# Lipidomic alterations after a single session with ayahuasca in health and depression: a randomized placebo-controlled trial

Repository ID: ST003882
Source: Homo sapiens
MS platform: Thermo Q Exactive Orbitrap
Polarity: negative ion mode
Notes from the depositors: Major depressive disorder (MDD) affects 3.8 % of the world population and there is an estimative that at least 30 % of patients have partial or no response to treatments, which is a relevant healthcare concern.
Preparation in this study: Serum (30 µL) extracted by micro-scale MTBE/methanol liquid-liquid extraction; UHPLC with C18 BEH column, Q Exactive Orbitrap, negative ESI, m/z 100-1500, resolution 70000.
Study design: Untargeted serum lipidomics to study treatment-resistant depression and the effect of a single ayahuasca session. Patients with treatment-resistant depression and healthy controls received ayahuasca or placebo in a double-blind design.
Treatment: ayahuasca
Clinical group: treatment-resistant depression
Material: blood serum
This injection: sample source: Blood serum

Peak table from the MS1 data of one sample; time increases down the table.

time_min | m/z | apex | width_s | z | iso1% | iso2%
9.88 | 475.254 | 9.1e4 | 4 | - | - | -
9.89 | 173.082 | 1.1e5 | 4 | - | - | -
9.89 | 492.961 | 1.1e5 | 6 | - | - | -
9.89 | 315.181 | 1.0e5 | 9 | - | - | -
9.90 | 733.550 | 1.9e5 | 12 | - | - | -
9.90 | 369.301 | 1.3e5 | 24 | - | - | -
9.90 | 403.233 | 1.1e5 | 7 | - | - | -
9.91 | 248.080 | 2.0e5 | 16 | - | - | -
9.91 | 343.176 | 1.4e5 | 10 | - | - | -
9.91 | 562.288 | 1.3e5 | 22 | - | - | -
9.91 | 293.891 | 1.2e5 | 6 | - | - | -
9.91 | 282.252 | 1.2e5 | 7 | - | - | -
9.93 | 137.027 | 4.4e5 | 9 | - | - | -
9.93 | 252.978 | 1.5e5 | 4 | - | - | -
9.93 | 275.026 | 1.5e5 | 8 | - | - | -
9.93 | 361.187 | 1.4e5 | 7 | - | - | -
9.93 | 503.286 | 1.4e5 | 6 | - | - | -
9.93 | 317.197 | 1.2e5 | 7 | - | - | -
9.94 | 235.954 | 2.8e5 | 72 | - | - | -
9.94 | 698.328 | 2.3e5 | 12 | - | - | -
9.94 | 197.963 | 1.9e5 | 31 | - | - | -
9.94 | 445.243 | 1.7e5 | 20 | - | - | -
9.94 | 465.575 | 1.3e5 | 4 | - | - | -
9.94 | 204.026 | 1.3e5 | 7 | - | - | -
9.94 | 407.282 | 1.1e5 | 5 | - | - | -
9.94 | 669.259 | 1.0e5 | 13 | - | - | -
9.95 | 217.014 | 3.6e5 | 7 | - | - | -
9.95 | 537.389 | 2.3e5 | 18 | - | - | -
9.95 | 526.332 | 2.2e5 | 12 | - | - | -
9.95 | 761.597 | 1.7e5 | 6 | - | - | -
9.95 | 588.306 | 1.7e5 | 25 | - | - | -
9.95 | 127.040 | 1.3e5 | 6 | - | - | -
9.95 | 854.593 | 1.3e5 | 4 | - | - | -
9.95 | 545.015 | 1.1e5 | 9 | - | - | -
9.95 | 490.873 | 1.1e5 | 4 | - | - | -
9.96 | 141.023 | 2.7e5 | 20 | - | - | -
9.96 | 637.306 | 2.1e5 | 13 | - | - | -
9.96 | 375.202 | 2.0e5 | 11 | - | - | -
9.96 | 300.263 | 1.9e5 | 6 | - | - | -
9.96 | 507.478 | 1.8e5 | 14 | - | - | -
9.96 | 231.087 | 1.5e5 | 20 | - | - | -
9.96 | 267.233 | 1.5e5 | 32 | - | - | -
9.96 | 611.365 | 1.4e5 | 11 | - | - | -
9.96 | 127.076 | 1.1e5 | 5 | - | - | -
9.96 | 642.264 | 1.1e5 | 8 | - | - | -
9.98 | 137.027 | 4.6e5 | 7 | - | - | -
9.98 | 653.584 | 3.5e5 | 9 | - | - | -
9.98 | 285.271 | 1.7e5 | 17 | - | - | -
9.98 | 354.014 | 1.4e5 | 8 | - | - | -
9.98 | 845.675 | 1.2e5 | 8 | - | - | -
9.99 | 441.018 | 2.1e5 | 7 | - | - | -
9.99 | 558.301 | 1.9e5 | 9 | - | - | -
9.99 | 328.959 | 1.7e5 | 53 | - | - | -
9.99 | 176.981 | 1.7e5 | 30 | - | - | -
9.99 | 693.247 | 1.6e5 | 9 | - | - | -
9.99 | 681.302 | 1.4e5 | 8 | - | - | -
9.99 | 314.915 | 1.3e5 | 14 | - | - | -
9.99 | 275.150 | 1.2e5 | 10 | - | - | -
9.99 | 259.119 | 1.2e5 | 5 | - | - | -
9.99 | 226.145 | 1.1e5 | 10 | - | - | -
10.00 | 512.329 | 1.8e5 | 16 | - | - | -
10.00 | 453.395 | 1.5e5 | 6 | - | - | -
10.00 | 551.363 | 1.5e5 | 13 | - | - | -
10.01 | 677.609 | 1.5e5 | 9 | - | - | -
10.01 | 654.587 | 1.5e5 | 9 | - | - | -
10.02 | 270.252 | 1.4e5 | 4 | - | - | -
10.02 | 428.915 | 1.4e5 | 12 | - | - | -
10.02 | 157.050 | 1.4e5 | 9 | - | - | -
10.04 | 278.001 | 1.5e5 | 16 | - | - | -
10.04 | 200.174 | 1.4e5 | 17 | - | - | -
10.04 | 646.556 | 1.3e5 | 4 | - | - | -
10.05 | 568.353 | 1.9e5 | 35 | - | - | -
10.05 | 126.905 | 1.6e5 | 9 | - | - | -
10.06 | 417.322 | 2.2e5 | 32 | - | - | -
10.06 | 379.252 | 1.9e5 | 19 | - | - | -
10.06 | 659.550 | 1.8e5 | 6 | - | - | -
10.06 | 574.965 | 1.7e5 | 9 | - | - | -
10.06 | 407.265 | 1.5e5 | 20 | - | - | -
10.06 | 215.129 | 1.5e5 | 4 | - | - | -
10.06 | 363.043 | 1.4e5 | 7 | - | - | -
10.06 | 173.082 | 1.4e5 | 6 | - | - | -
10.07 | 467.286 | 2.5e5 | 18 | - | - | -
10.07 | 268.901 | 1.9e5 | 38 | - | - | -
10.07 | 215.165 | 1.4e5 | 11 | - | - | -
10.07 | 465.041 | 1.0e5 | 6 | - | - | -
10.08 | 401.218 | 2.3e5 | 17 | - | - | -
10.08 | 826.560 | 2.0e5 | 12 | - | - | -
10.08 | 364.889 | 1.6e5 | 22 | - | - | -
10.08 | 213.015 | 1.4e5 | 6 | - | - | -
10.08 | 245.103 | 1.3e5 | 8 | - | - | -
10.09 | 156.944 | 1.8e5 | 64 | - | - | -
10.09 | 269.013 | 1.3e5 | 6 | - | - | -
10.11 | 280.974 | 1.8e5 | 21 | - | - | -
10.11 | 303.181 | 1.5e5 | 6 | - | - | -
10.12 | 331.176 | 1.8e5 | 4 | - | - | -
10.12 | 490.250 | 1.6e5 | 17 | - | - | -
10.12 | 227.093 | 1.6e5 | 5 | - | - | -
10.12 | 619.566 | 1.5e5 | 9 | - | - | -
10.12 | 315.181 | 1.3e5 | 6 | - | - | -
10.13 | 141.023 | 3.0e5 | 13 | - | - | -
10.13 | 283.192 | 2.6e5 | 21 | - | - | -
10.13 | 327.254 | 2.2e5 | 13 | - | - | -
10.13 | 227.165 | 1.8e5 | 24 | - | - | -
10.13 | 285.207 | 1.7e5 | 25 | - | - | -
10.13 | 301.166 | 1.7e5 | 18 | - | - | -
10.13 | 149.009 | 1.5e5 | 10 | - | - | -
10.13 | 509.316 | 1.5e5 | 17 | - | - | -
10.14 | 375.166 | 1.9e5 | 16 | - | - | -
10.14 | 300.263 | 1.8e5 | 11 | - | - | -
10.14 | 371.171 | 1.7e5 | 18 | - | - | -
10.14 | 415.197 | 1.7e5 | 7 | - | - | -
10.14 | 229.144 | 1.3e5 | 10 | - | - | -
10.14 | 448.335 | 1.3e5 | 5 | - | - | -
10.16 | 380.033 | 4.2e5 | 25 | - | - | -
10.16 | 715.286 | 3.4e5 | 8 | - | - | -
10.16 | 671.296 | 3.2e5 | 10 | - | - | -
10.16 | 621.582 | 2.8e5 | 20 | - | - | -
10.16 | 681.302 | 2.4e5 | 8 | - | - | -
10.16 | 621.299 | 2.1e5 | 6 | - | - | -
10.16 | 646.329 | 1.8e5 | 4 | - | - | -
10.16 | 419.229 | 1.8e5 | 12 | - | - | -
10.16 | 473.280 | 1.8e5 | 12 | - | - | -
10.16 | 665.583 | 1.7e5 | 8 | - | - | -
10.16 | 341.233 | 1.6e5 | 10 | - | - | -
10.16 | 294.179 | 1.6e5 | 7 | - | - | -
10.16 | 465.352 | 1.6e5 | 5 | - | - | -
10.16 | 140.972 | 1.5e5 | 19 | - | - | -
10.16 | 389.218 | 1.4e5 | 3 | - | - | -
10.16 | 194.989 | 1.4e5 | 6 | - | - | -
10.16 | 662.530 | 1.2e5 | 4 | - | - | -
10.17 | 561.326 | 3.7e5 | 23 | 1 | 37 | -
10.17 | 804.263 | 3.3e5 | 23 | - | - | -
10.17 | 616.272 | 2.7e5 | 10 | - | - | -
10.17 | 828.282 | 2.6e5 | 13 | 1 | 60 | -
10.17 | 377.004 | 2.4e5 | 13 | - | - | -
10.17 | 284.030 | 2.3e5 | 17 | - | - | -
10.17 | 769.316 | 2.3e5 | 11 | - | - | -
10.17 | 199.045 | 2.3e5 | 19 | - | - | -
10.17 | 711.304 | 1.8e5 | 9 | - | - | -
10.17 | 333.155 | 1.5e5 | 9 | - | - | -
10.18 | 257.103 | 1.9e5 | 65 | - | - | -
10.18 | 411.348 | 1.9e5 | 11 | - | - | -
10.18 | 113.061 | 1.8e5 | 7 | - | - | -
10.18 | 387.330 | 1.4e5 | 15 | - | - | -
10.19 | 318.037 | 4.4e5 | 13 | - | - | -
10.19 | 355.011 | 3.5e5 | 72 | - | - | -
10.19 | 243.124 | 2.5e5 | 31 | - | - | -
10.19 | 144.111 | 2.2e5 | 22 | - | - | -
10.19 | 449.098 | 2.1e5 | 19 | - | - | -
10.19 | 405.213 | 1.9e5 | 9 | - | - | -
10.19 | 341.196 | 1.8e5 | 8 | - | - | -
10.19 | 433.208 | 1.8e5 | 25 | - | - | -
10.19 | 156.998 | 1.6e5 | 8 | - | - | -
10.20 | 271.119 | 2.5e5 | 13 | - | - | -
10.20 | 387.203 | 2.1e5 | 11 | - | - | -
10.20 | 371.207 | 1.9e5 | 14 | - | - | -
10.20 | 285.271 | 1.8e5 | 5 | - | - | -
10.21 | 512.838 | 1.7e5 | 6 | - | - | -
10.23 | 217.014 | 3.8e5 | 5 | - | - | -
10.23 | 501.416 | 3.0e5 | 4 | - | - | -
10.23 | 767.286 | 2.8e5 | 14 | - | - | -
10.23 | 866.591 | 2.8e5 | 22 | - | - | -
10.23 | 469.312 | 2.4e5 | 3 | - | - | -
10.23 | 665.609 | 2.3e5 | 4 | - | - | -
10.23 | 331.176 | 1.8e5 | 6 | - | - | -
10.23 | 567.378 | 1.8e5 | 6 | - | - | -
10.23 | 289.129 | 1.7e5 | 4 | - | - | -
10.24 | 200.945 | 2.6e5 | 20 | - | - | -
10.24 | 287.045 | 2.2e5 | 33 | - | - | -
10.24 | 209.969 | 1.8e5 | 9 | - | - | -
10.24 | 229.108 | 1.7e5 | 26 | - | - | -
10.24 | 346.878 | 1.5e5 | 4 | - | - | -
10.24 | 483.001 | 1.3e5 | 6 | - | - | -
10.24 | 537.678 | 1.3e5 | 9 | - | - | -
10.25 | 465.263 | 2.0e5 | 6 | - | - | -
10.25 | 270.252 | 1.6e5 | 7 | - | - | -
10.25 | 659.550 | 1.6e5 | 6 | - | - | -
10.26 | 423.384 | 2.9e5 | 33 | - | - | -
10.26 | 203.991 | 2.7e5 | 47 | - | - | -
10.26 | 403.197 | 2.2e5 | 19 | - | - | -
10.26 | 562.289 | 2.1e5 | 14 | - | - | -
10.26 | 749.331 | 2.0e5 | 14 | - | - | -
10.27 | 301.011 | 2.3e5 | 10 | - | - | -
10.29 | 393.268 | 2.2e5 | 9 | - | - | -
10.29 | 287.912 | 1.9e5 | 8 | - | - | -
10.29 | 301.078 | 1.6e5 | 6 | - | - | -
10.30 | 922.579 | 3.9e5 | 17 | - | - | -
10.30 | 409.405 | 3.7e5 | 34 | - | - | -
10.30 | 556.857 | 2.6e5 | 9 | - | - | -
10.30 | 259.155 | 2.0e5 | 33 | - | - | -
10.30 | 202.997 | 1.9e5 | 80 | - | - | -
10.30 | 211.134 | 1.9e5 | 70 | - | - | -
10.30 | 271.228 | 1.6e5 | 7 | - | - | -
10.31 | 585.331 | 3.7e5 | 37 | - | - | -
10.31 | 368.361 | 2.3e5 | 13 | - | - | -
10.31 | 819.312 | 2.2e5 | 9 | - | - | -
10.31 | 229.144 | 2.2e5 | 7 | - | - | -
10.31 | 113.061 | 1.8e5 | 4 | - | - | -
10.32 | 141.011 | 3.6e5 | 8 | - | - | -
10.32 | 169.929 | 3.5e5 | 12 | - | - | -
10.32 | 323.220 | 1.8e5 | 10 | - | - | -
10.32 | 124.848 | 1.7e5 | 6 | - | - | -
10.33 | 209.004 | 3.7e5 | 33 | - | - | -
10.33 | 769.316 | 3.4e5 | 14 | - | - | -
10.33 | 733.566 | 3.2e5 | 29 | 1 | 63 | -
10.33 | 353.929 | 2.7e5 | 7 | - | - | -
10.33 | 239.129 | 2.2e5 | 16 | - | - | -
10.33 | 454.292 | 1.9e5 | 11 | - | - | -
10.33 | 112.982 | 1.7e5 | 7 | - | - | -
10.33 | 389.290 | 1.7e5 | 11 | - | - | -
10.33 | 441.018 | 1.7e5 | 12 | - | - | -
10.35 | 661.526 | 3.5e5 | 36 | - | - | -
10.35 | 487.290 | 2.7e5 | 12 | - | - | -
10.35 | 345.155 | 2.4e5 | 23 | - | - | -
10.35 | 750.303 | 2.0e5 | 12 | - | - | -
10.35 | 751.569 | 1.8e5 | 5 | - | - | -
10.35 | 354.925 | 1.8e5 | 5 | - | - | -
10.36 | 375.203 | 2.5e5 | 14 | - | - | -
10.36 | 319.034 | 2.4e5 | 26 | - | - | -
10.36 | 510.918 | 2.3e5 | 9 | - | - | -
10.37 | 257.140 | 2.5e5 | 26 | - | - | -
10.37 | 168.020 | 1.6e5 | 7 | - | - | -
10.38 | 766.288 | 3.5e5 | 30 | - | - | -
10.38 | 254.907 | 2.8e5 | 21 | - | - | -
10.38 | 473.282 | 2.4e5 | 7 | - | - | -
10.38 | 350.948 | 1.9e5 | 15 | - | - | -
10.38 | 391.305 | 1.7e5 | 5 | - | - | -
10.39 | 330.947 | 2.8e5 | 17 | - | - | -
10.39 | 217.108 | 2.5e5 | 6 | - | - | -
10.39 | 301.166 | 1.6e5 | 4 | - | - | -
10.41 | 141.022 | 4.3e5 | 17 | - | - | -
10.41 | 526.331 | 4.1e5 | 21 | - | - | -
10.41 | 471.282 | 3.0e5 | 22 | - | - | -
10.41 | 257.103 | 2.5e5 | 10 | - | - | -
10.41 | 216.918 | 2.5e5 | 44 | - | - | -
10.41 | 360.017 | 2.3e5 | 16 | - | - | -
10.42 | 339.327 | 2.3e5 | 11 | - | - | -
10.42 | 124.848 | 1.7e5 | 4 | - | - | -
10.43 | 178.943 | 2.6e5 | 9 | - | - | -
10.44 | 389.077 | 3.9e5 | 42 | - | - | -
10.44 | 314.873 | 3.2e5 | 23 | - | - | -
10.44 | 228.205 | 3.0e5 | 26 | - | - | -
10.44 | 312.899 | 2.9e5 | 27 | - | - | -
10.44 | 661.614 | 2.6e5 | 6 | - | - | -
10.44 | 695.630 | 2.6e5 | 5 | - | - | -
10.44 | 597.218 | 2.2e5 | 4 | - | - | -
10.44 | 360.879 | 1.9e5 | 6 | - | - | -
10.45 | 369.301 | 3.1e5 | 36 | - | - | -
10.45 | 350.850 | 3.1e5 | 31 | - | - | -
10.45 | 430.836 | 2.7e5 | 7 | - | - | -
10.45 | 465.576 | 2.3e5 | 8 | - | - | -
10.45 | 375.166 | 2.2e5 | 6 | - | - | -
10.45 | 468.837 | 1.8e5 | 4 | - | - | -
10.47 | 256.946 | 4.3e5 | 50 | - | - | -
10.47 | 472.917 | 3.9e5 | 30 | - | - | -
10.47 | 290.883 | 3.5e5 | 36 | - | - | -
10.47 | 156.001 | 3.3e5 | 31 | - | - | -
10.47 | 819.313 | 3.0e5 | 8 | - | - | -
10.47 | 556.857 | 3.0e5 | 32 | - | - | -
10.47 | 199.098 | 2.6e5 | 45 | - | - | -
10.47 | 209.934 | 2.4e5 | 5 | - | - | -
10.47 | 719.656 | 2.4e5 | 3 | - | - | -
10.47 | 299.150 | 2.3e5 | 39 | - | - | -
10.48 | 563.276 | 3.7e5 | 10 | - | - | -
10.48 | 507.478 | 3.6e5 | 35 | - | - | -
10.48 | 245.103 | 2.9e5 | 19 | - | - | -
10.48 | 373.010 | 2.6e5 | 28 | - | - | -
10.48 | 724.287 | 2.5e5 | 9 | - | - | -
10.49 | 621.207 | 4.5e5 | 21 | - | - | -
10.49 | 537.381 | 4.5e5 | 13 | - | - | -
10.49 | 659.371 | 3.9e5 | 16 | - | - | -
10.49 | 445.257 | 3.8e5 | 40 | - | - | -
10.49 | 284.030 | 3.6e5 | 26 | - | - | -
10.49 | 676.292 | 3.3e5 | 36 | - | - | -
10.49 | 375.294 | 3.2e5 | 43 | - | - | -
10.49 | 332.884 | 2.9e5 | 20 | - | - | -
10.49 | 435.861 | 2.8e5 | 10 | - | - | -
10.49 | 376.891 | 2.7e5 | 20 | - | - | -
10.50 | 496.890 | 3.8e5 | 43 | - | - | -
10.50 | 950.610 | 3.7e5 | 28 | - | - | -
10.50 | 216.004 | 3.2e5 | 30 | - | - | -
10.50 | 650.799 | 2.8e5 | 16 | - | - | -
10.50 | 664.633 | 2.6e5 | 4 | - | - | -
10.50 | 271.228 | 2.4e5 | 13 | - | - | -
10.50 | 483.002 | 2.1e5 | 6 | - | - | -
10.50 | 269.013 | 2.1e5 | 4 | - | - | -
10.50 | 124.848 | 1.8e5 | 6 | - | - | -
10.51 | 300.912 | 2.8e5 | 20 | - | - | -
10.51 | 469.311 | 2.4e5 | 22 | - | - | -
10.51 | 135.045 | 2.1e5 | 8 | - | - | -
10.52 | 408.870 | 4.1e5 | 49 | - | - | -
10.52 | 285.026 | 3.9e5 | 16 | - | - | -
10.52 | 316.924 | 3.7e5 | 21 | - | - | -
10.52 | 468.836 | 3.6e5 | 4 | - | - | -
10.52 | 550.840 | 3.4e5 | 20 | - | - | -
10.52 | 215.010 | 2.0e5 | 14 | - | - | -
10.54 | 743.334 | 3.6e5 | 5 | - | - | -
10.54 | 407.282 | 3.3e5 | 19 | - | - | -
10.54 | 314.980 | 3.2e5 | 39 | - | - | -
10.54 | 839.325 | 3.1e5 | 6 | - | - | -
10.54 | 711.342 | 3.1e5 | 16 | - | - | -
10.54 | 268.901 | 2.8e5 | 35 | - | - | -
10.54 | 418.955 | 2.5e5 | 17 | - | - | -
10.54 | 187.098 | 2.5e5 | 5 | - | - | -
10.55 | 759.566 | 3.9e5 | 14 | - | - | -
10.55 | 459.327 | 3.6e5 | 47 | - | - | -
10.55 | 663.629 | 3.3e5 | 14 | - | - | -
10.55 | 465.335 | 3.2e5 | 7 | - | - | -
10.55 | 442.980 | 3.1e5 | 44 | - | - | -
10.55 | 780.591 | 2.0e5 | 4 | - | - | -
10.56 | 621.474 | 4.5e5 | 11 | - | - | -
10.56 | 674.349 | 4.2e5 | 27 | - | - | -
10.56 | 300.081 | 2.9e5 | 21 | - | - | -
10.56 | 512.856 | 2.9e5 | 12 | - | - | -
10.56 | 592.921 | 2.9e5 | 26 | - | - | -
10.56 | 224.023 | 2.8e5 | 27 | - | - | -
10.56 | 568.948 | 2.1e5 | 16 | - | - | -
10.57 | 689.558 | 4.1e5 | 53 | - | - | -
10.57 | 294.888 | 4.0e5 | 38 | - | - | -
10.57 | 873.302 | 2.7e5 | 6 | - | - | -
10.57 | 419.265 | 2.0e5 | 7 | - | - | -
10.57 | 156.998 | 2.0e5 | 6 | - | - | -
10.58 | 336.952 | 3.7e5 | 24 | - | - | -
10.58 | 396.983 | 3.7e5 | 46 | - | - | -
10.58 | 334.939 | 3.7e5 | 33 | - | - | -
10.58 | 306.027 | 3.3e5 | 31 | - | - | -
10.59 | 688.311 | 4.4e5 | 34 | - | - | -
10.59 | 396.876 | 3.9e5 | 52 | - | - | -
10.59 | 174.992 | 3.4e5 | 18 | - | - | -
10.59 | 378.985 | 2.8e5 | 14 | - | - | -
10.61 | 178.943 | 2.3e5 | 9 | - | - | -
10.61 | 317.197 | 2.3e5 | 5 | - | - | -
10.62 | 365.032 | 4.5e5 | 28 | - | - | -
10.62 | 156.944 | 4.0e5 | 35 | - | - | -
10.62 | 314.916 | 3.6e5 | 42 | - | - | -
10.62 | 750.304 | 3.3e5 | 17 | - | - | -
10.62 | 380.033 | 3.2e5 | 11 | - | - | -
10.62 | 469.029 | 2.9e5 | 11 | - | - | -
10.62 | 235.954 | 2.9e5 | 16 | - | - | -
10.62 | 621.001 | 2.5e5 | 6 | - | - | -
10.62 | 150.002 | 2.3e5 | 10 | - | - | -
10.62 | 301.129 | 2.2e5 | 7 | - | - | -
10.63 | 675.520 | 3.6e5 | 6 | - | - | -
10.63 | 353.929 | 3.3e5 | 32 | - | - | -
10.63 | 445.243 | 2.6e5 | 11 | - | - | -
10.64 | 312.899 | 3.7e5 | 15 | - | - | -
10.64 | 213.026 | 3.3e5 | 20 | - | - | -
10.65 | 484.312 | 3.7e5 | 15 | - | - | -
10.65 | 416.942 | 3.4e5 | 32 | - | - | -
10.65 | 711.304 | 3.1e5 | 29 | - | - | -
10.65 | 438.967 | 2.6e5 | 5 | - | - | -
10.65 | 363.203 | 2.5e5 | 6 | - | - | -
10.65 | 922.579 | 2.1e5 | 6 | - | - | -
10.66 | 412.950 | 4.2e5 | 50 | - | - | -
10.66 | 838.327 | 4.0e5 | 8 | - | - | -
10.66 | 255.949 | 4.0e5 | 46 | - | - | -
10.66 | 643.555 | 3.8e5 | 117 | - | - | -
10.66 | 724.288 | 3.5e5 | 16 | - | - | -
10.66 | 511.331 | 3.1e5 | 22 | - | - | -
10.66 | 304.964 | 2.8e5 | 22 | - | - | -
10.66 | 870.614 | 2.8e5 | 6 | - | - | -
10.66 | 203.030 | 2.7e5 | 7 | - | - | -
10.66 | 259.119 | 2.7e5 | 4 | - | - | -
10.66 | 712.305 | 2.5e5 | 6 | - | - | -
10.66 | 375.166 | 2.4e5 | 4 | - | - | -
10.66 | 741.300 | 2.2e5 | 4 | - | - | -
10.68 | 483.001 | 3.5e5 | 20 | - | - | -
10.68 | 567.378 | 3.2e5 | 21 | - | - | -
10.68 | 790.560 | 3.2e5 | 25 | - | - | -
10.68 | 183.033 | 2.9e5 | 22 | - | - | -
10.68 | 254.907 | 2.3e5 | 7 | - | - | -
10.68 | 727.282 | 2.1e5 | 10 | - | - | -
10.69 | 428.915 | 4.3e5 | 39 | - | - | -
10.69 | 703.660 | 3.3e5 | 7 | - | - | -
10.69 | 204.000 | 2.2e5 | 8 | - | - | -
10.70 | 725.285 | 4.6e5 | 20 | - | - | -
10.70 | 196.994 | 4.2e5 | 56 | - | - | -
10.70 | 328.885 | 3.4e5 | 40 | - | - | -
10.70 | 761.703 | 2.8e5 | 6 | - | - | -
10.71 | 456.935 | 2.9e5 | 18 | - | - | -
10.72 | 478.986 | 3.0e5 | 23 | - | - | -
10.72 | 839.326 | 2.7e5 | 11 | - | - | -
10.72 | 216.919 | 2.1e5 | 11 | - | - | -
10.74 | 440.949 | 3.5e5 | 16 | - | - | -
10.74 | 316.925 | 2.7e5 | 12 | - | - | -
10.74 | 378.985 | 2.5e5 | 6 | - | - | -
10.74 | 359.208 | 2.3e5 | 12 | - | - | -
10.74 | 389.218 | 2.2e5 | 7 | - | - | -
10.74 | 314.873 | 2.2e5 | 8 | - | - | -
10.74 | 429.213 | 1.8e5 | 6 | - | - | -
10.74 | 305.160 | 1.8e5 | 5 | - | - | -
10.75 | 705.676 | 4.1e5 | 7 | - | - | -
10.75 | 844.511 | 3.4e5 | 6 | - | - | -
10.75 | 257.052 | 2.4e5 | 6 | - | - | -
10.75 | 194.989 | 2.4e5 | 9 | - | - | -
10.76 | 572.876 | 3.4e5 | 41 | - | - | -
10.76 | 561.288 | 3.4e5 | 6 | - | - | -
10.76 | 287.045 | 3.2e5 | 20 | - | - | -
10.76 | 284.030 | 3.2e5 | 59 | - | - | -
10.76 | 900.595 | 3.1e5 | 30 | - | - | -
